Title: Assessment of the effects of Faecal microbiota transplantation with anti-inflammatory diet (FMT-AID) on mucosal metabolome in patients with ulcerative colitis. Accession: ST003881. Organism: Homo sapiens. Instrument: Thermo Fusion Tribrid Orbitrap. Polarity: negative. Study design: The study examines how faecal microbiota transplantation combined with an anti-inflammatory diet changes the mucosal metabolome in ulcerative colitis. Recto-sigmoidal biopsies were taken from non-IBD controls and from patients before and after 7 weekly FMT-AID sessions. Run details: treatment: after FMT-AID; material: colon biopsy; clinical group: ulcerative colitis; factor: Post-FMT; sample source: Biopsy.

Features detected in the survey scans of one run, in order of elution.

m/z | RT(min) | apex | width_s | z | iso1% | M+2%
394.2364 | 10.54 | 2.9e4 | 7 | - | - | -
319.2408 | 10.54 | 2.8e4 | 7 | - | - | -
467.3378 | 10.54 | 2.3e4 | 11 | - | - | -
378.2418 | 10.54 | 1.8e4 | 16 | - | - | -
84.9905 | 10.54 | 1.2e4 | 123 | - | - | -
294.1832 | 10.54 | 1.2e4 | 53 | - | - | -
305.1760 | 10.57 | 8.5e4 | 11 | 1 | 22 | -
329.2486 | 10.57 | 7.6e4 | 12 | 1 | 21 | -
323.1716 | 10.57 | 4.8e4 | 7 | - | - | -
407.2570 | 10.57 | 3.5e4 | 27 | - | - | -
299.2229 | 10.57 | 3.1e4 | 12 | - | - | -
283.2281 | 10.57 | 2.6e4 | 18 | - | - | -
351.2003 | 10.57 | 2.4e4 | 16 | - | - | -
399.2308 | 10.57 | 2.3e4 | 16 | - | - | -
409.2723 | 10.57 | 2.2e4 | 16 | - | - | -
336.1097 | 10.57 | 2.0e4 | 9 | - | - | -
484.3053 | 10.57 | 1.6e4 | 9 | - | - | -
369.3011 | 10.57 | 1.2e4 | 7 | - | - | -
283.1375 | 10.57 | 1.1e4 | 46 | - | - | -
99.0086 | 10.57 | 1.0e4 | 16 | - | - | -
586.3155 | 10.60 | 4.5e4 | 9 | - | - | -
432.3123 | 10.60 | 4.4e4 | 7 | - | - | -
572.3229 | 10.60 | 3.3e4 | 16 | 1 | 34 | -
616.3469 | 10.60 | 1.9e4 | 7 | - | - | -
343.2857 | 10.60 | 1.5e4 | 18 | - | - | -
397.2266 | 10.60 | 1.1e4 | 32 | - | - | -
117.9248 | 10.60 | 1.0e4 | 7 | - | - | -
285.2437 | 10.63 | 4.7e4 | 11 | - | - | -
474.2626 | 10.63 | 4.0e4 | 20 | 1 | 27 | -
521.2435 | 10.63 | 3.5e4 | 9 | 1 | 29 | -
437.1874 | 10.63 | 3.4e4 | 9 | - | - | -
391.1979 | 10.63 | 3.2e4 | 9 | - | - | -
539.2163 | 10.63 | 1.3e4 | 7 | - | - | -
805.5606 | 10.66 | 1.0e5 | 7 | 1 | 50 | -
454.2811 | 10.66 | 4.8e4 | 7 | - | - | -
711.5208 | 10.66 | 4.3e4 | 7 | - | - | -
703.4619 | 10.66 | 3.1e4 | 7 | - | - | -
717.4777 | 10.66 | 2.7e4 | 7 | - | - | -
109.3224 | 10.66 | 2.0e4 | 7 | - | - | -
264.8370 | 10.66 | 1.8e4 | 7 | - | - | -
97.8211 | 10.66 | 1.7e4 | 7 | - | - | -
884.6034 | 10.69 | 1.2e5 | 7 | 1 | 52 | -
91.0132 | 10.69 | 2.9e4 | 36 | - | - | -
360.1607 | 10.69 | 2.8e4 | 11 | - | - | -
856.6085 | 10.72 | 6.2e4 | 9 | 1 | 55 | -
528.2864 | 10.72 | 3.3e4 | 9 | - | - | -
463.3797 | 10.72 | 2.0e4 | 7 | - | - | -
624.2617 | 10.72 | 1.3e4 | 7 | - | - | -
503.2652 | 10.72 | 1.2e4 | 20 | - | - | -
446.3275 | 10.72 | 1.2e4 | 9 | - | - | -
269.2124 | 10.75 | 9.6e4 | 25 | 1 | 18 | -
606.3027 | 10.75 | 4.8e4 | 9 | - | - | -
90.9938 | 10.75 | 3.0e4 | 39 | - | - | -
367.2313 | 10.75 | 2.3e4 | 61 | - | - | -
303.2003 | 10.75 | 1.7e4 | 53 | - | - | -
372.3124 | 10.75 | 1.2e4 | 9 | - | - | -
452.2869 | 10.75 | 9.6e3 | 11 | - | - | -
572.3571 | 10.78 | 5.2e4 | 7 | - | - | -
284.2234 | 10.78 | 5.0e4 | 9 | - | - | -
418.2447 | 10.78 | 4.5e4 | 59 | - | - | -
401.2464 | 10.78 | 4.2e4 | 64 | 1 | 23 | -
355.1584 | 10.78 | 4.0e4 | 11 | - | - | -
442.1667 | 10.78 | 3.7e4 | 9 | - | - | -
532.3022 | 10.78 | 3.7e4 | 11 | - | - | -
568.2660 | 10.78 | 3.4e4 | 9 | - | - | -
492.3460 | 10.78 | 3.3e4 | 21 | - | - | -
300.1244 | 10.78 | 2.9e4 | 36 | - | - | -
415.2815 | 10.78 | 2.4e4 | 9 | - | - | -
395.2440 | 10.78 | 2.4e4 | 7 | - | - | -
378.2862 | 10.78 | 1.9e4 | 69 | - | - | -
337.1844 | 10.78 | 1.6e4 | 86 | - | - | -
767.5435 | 10.78 | 1.5e4 | 32 | - | - | -
321.2204 | 10.78 | 1.4e4 | 37 | - | - | -
251.0926 | 10.78 | 1.3e4 | 59 | - | - | -
564.2406 | 10.78 | 1.3e4 | 9 | - | - | -
187.9418 | 10.78 | 1.2e4 | 21 | - | - | -
376.2342 | 10.78 | 1.2e4 | 96 | - | - | -
325.2383 | 10.78 | 1.0e4 | 21 | - | - | -
317.2123 | 10.81 | 1.6e5 | 9 | 1 | 22 | -
408.2522 | 10.81 | 1.5e5 | 9 | - | - | -
313.2385 | 10.81 | 1.4e5 | 9 | 1 | 19 | -
391.2258 | 10.81 | 1.2e5 | 89 | - | - | -
305.2488 | 10.81 | 9.4e4 | 12 | 1 | 21 | -
449.3274 | 10.81 | 8.0e4 | 9 | - | - | -
275.1689 | 10.81 | 7.6e4 | 87 | 1 | 17 | -
293.1795 | 10.81 | 7.3e4 | 73 | - | - | -
495.3330 | 10.81 | 7.1e4 | 9 | 1 | 44 | -
447.3328 | 10.81 | 4.7e4 | 12 | 1 | 26 | -
242.9436 | 10.81 | 4.4e4 | 12 | - | - | -
403.2620 | 10.81 | 4.3e4 | 64 | 1 | 28 | -
309.1749 | 10.81 | 3.7e4 | 68 | - | - | -
749.5831 | 10.81 | 1.7e4 | 32 | - | - | -
248.9607 | 10.81 | 1.6e4 | 20 | - | - | -
309.1533 | 10.81 | 1.6e4 | 75 | - | - | -
379.1563 | 10.81 | 1.6e4 | 7 | - | - | -
393.1719 | 10.81 | 1.4e4 | 7 | - | - | -
806.5834 | 10.81 | 1.4e4 | 23 | - | - | -
175.9594 | 10.81 | 1.2e4 | 18 | - | - | -
367.2857 | 10.81 | 1.1e4 | 9 | - | - | -
291.1641 | 10.81 | 1.1e4 | 28 | - | - | -
